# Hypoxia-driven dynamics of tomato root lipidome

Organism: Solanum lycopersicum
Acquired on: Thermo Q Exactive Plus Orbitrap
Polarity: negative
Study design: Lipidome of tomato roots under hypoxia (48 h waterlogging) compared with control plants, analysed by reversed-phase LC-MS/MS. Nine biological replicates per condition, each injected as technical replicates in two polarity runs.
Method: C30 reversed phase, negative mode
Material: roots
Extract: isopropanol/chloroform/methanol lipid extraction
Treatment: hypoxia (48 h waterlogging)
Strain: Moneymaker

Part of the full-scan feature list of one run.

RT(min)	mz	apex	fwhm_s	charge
7.64	112.9807	1.0e5	21	-
7.64	158.9110	8.4e4	18	-
7.64	211.0795	5.7e4	13	-
7.64	150.8885	5.3e4	25	-
7.67	112.9883	1.3e5	32	-
7.67	148.9380	1.1e5	82	-
7.67	113.0238	1.0e5	14	-
7.67	482.3643	6.9e4	16	-
7.70	130.9278	3.8e5	11	-
7.70	115.8796	1.6e5	32	-
7.70	116.9233	9.3e4	29	-
7.72	144.9281	9.2e4	6	-
7.75	144.9784	9.7e4	46	-
7.75	341.2699	8.4e4	10	-
7.78	693.3889	7.3e4	8	-
7.80	613.4322	6.8e4	13	-
7.80	116.8871	6.0e4	8	-
7.83	605.4064	2.5e5	10	-
7.83	115.9248	1.4e5	43	-
7.83	513.3797	1.3e5	24	1
7.83	244.8486	1.1e5	40	-
7.86	641.4273	3.2e5	8	1
7.86	607.3860	2.1e5	8	1
7.86	642.3472	1.4e5	8	1
7.86	144.9280	1.0e5	8	-
7.86	127.0389	9.9e4	40	-
7.86	116.9311	9.2e4	78	-
7.86	159.9817	7.9e4	35	-
7.86	257.8566	5.3e4	54	-
7.88	395.1896	2.0e5	10	-
7.88	440.1873	2.0e5	14	1
7.88	115.9150	1.6e5	38	-
7.88	112.9807	8.5e4	13	-
7.94	144.9280	9.0e4	14	-
7.99	418.8763	1.7e5	33	-
7.99	274.8960	1.4e5	201	-
7.99	415.8816	8.2e4	33	1
7.99	112.9977	6.0e4	35	-
8.02	257.9086	2.0e5	68	-
8.02	213.9182	9.6e4	13	-
